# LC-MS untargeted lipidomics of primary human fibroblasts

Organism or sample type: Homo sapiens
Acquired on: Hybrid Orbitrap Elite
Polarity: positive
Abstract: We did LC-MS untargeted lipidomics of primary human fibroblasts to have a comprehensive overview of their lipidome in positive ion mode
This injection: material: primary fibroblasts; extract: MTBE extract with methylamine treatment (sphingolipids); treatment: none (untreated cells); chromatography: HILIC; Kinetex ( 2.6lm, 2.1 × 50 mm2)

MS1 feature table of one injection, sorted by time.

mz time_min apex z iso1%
368.291 3.78 8.7e3 - -
529.382 3.78 8.6e3 - -
833.241 3.78 7.0e3 - -
413.348 3.78 6.7e3 - -
739.517 3.78 5.6e3 - -
532.458 3.78 5.2e3 - -
462.405 3.79 1.9e4 - -
225.196 3.79 1.7e4 - -
271.238 3.79 1.2e4 - -
411.380 3.79 1.2e4 - -
381.322 3.79 9.8e3 - -
311.281 3.79 8.4e3 - -
297.254 3.79 6.0e3 - -
568.387 3.79 5.7e3 - -
446.374 3.80 1.9e4 - -
357.275 3.80 1.6e4 - -
268.238 3.80 1.5e4 - -
892.649 3.80 1.2e4 - -
300.290 3.80 1.1e4 - -
450.358 3.80 7.9e3 - -
920.680 3.80 7.5e3 - -
367.343 3.80 7.3e3 - -
293.196 3.80 5.8e3 - -
213.123 3.80 4.4e3 - -
300.265 3.82 1.5e4 - -
229.228 3.82 1.2e4 - -
601.440 3.82 8.6e3 - -
567.431 3.82 8.4e3 - -
551.395 3.82 5.5e3 - -
269.223 3.82 4.9e3 - -
359.290 3.83 2.3e4 - -
637.468 3.83 1.8e4 2 62
338.150 3.83 1.8e4 - -
272.258 3.83 1.1e4 - -
936.675 3.83 1.0e4 - -
360.170 3.83 1.0e4 - -
469.363 3.83 8.0e3 - -
371.290 3.83 7.0e3 - -
1008.732 3.83 6.1e3 - -
324.274 3.83 6.1e3 - -
492.404 3.83 5.0e3 - -
442.352 3.83 4.9e3 - -
525.389 3.83 3.7e3 - -
227.187 3.85 1.3e4 - -
396.322 3.85 8.6e3 - -
355.259 3.85 8.3e3 - -
623.453 3.85 7.1e3 2 101
284.207 3.85 6.6e3 - -
556.442 3.85 6.4e3 - -
458.348 3.85 5.4e3 - -
358.278 3.85 4.9e3 - -
238.191 3.86 1.2e4 - -
297.265 3.86 1.1e4 - -
203.184 3.86 1.0e4 - -
211.181 3.86 9.3e3 - -
298.249 3.86 9.0e3 - -
407.338 3.87 2.4e4 - -
399.068 3.87 2.2e4 - -
231.067 3.87 9.7e3 - -
645.466 3.87 8.1e3 - -
373.220 3.87 7.8e3 - -
441.332 3.87 6.6e3 - -
455.348 3.87 6.0e3 - -
565.362 3.87 5.9e3 - -
452.394 3.87 5.8e3 - -
338.342 3.87 5.2e3 - -
430.353 3.87 4.4e3 - -
223.169 3.87 4.0e3 - -
681.483 3.87 3.7e3 - -
681.495 3.89 1.6e4 2 62
659.482 3.89 1.5e4 2 75
352.248 3.89 1.2e4 - -
310.223 3.89 1.2e4 - -
338.233 3.89 9.3e3 - -
275.233 3.89 8.7e3 - -
282.218 3.89 8.1e3 - -
666.639 3.89 7.7e3 - -
342.283 3.89 6.8e3 - -
300.202 3.89 5.5e3 - -
249.206 3.89 4.6e3 - -
289.085 3.89 4.5e3 - -
254.173 3.90 7.9e3 - -
722.527 3.90 7.6e3 - -
906.259 3.90 7.1e3 - -
312.238 3.90 7.0e3 - -
430.389 3.90 5.4e3 - -
286.249 3.91 1.9e4 - -
408.245 3.91 8.2e3 - -
255.159 3.91 6.1e3 - -
347.183 3.91 6.0e3 - -
252.189 3.91 5.2e3 - -
250.217 3.91 5.1e3 - -
400.072 3.91 5.0e3 - -
608.385 3.93 1.7e4 - -
283.249 3.93 9.7e3 - -
463.317 3.93 7.6e3 - -
354.249 3.93 5.7e3 - -
313.237 3.93 5.1e3 - -
284.233 3.93 5.1e3 - -
440.358 3.93 4.4e3 - -
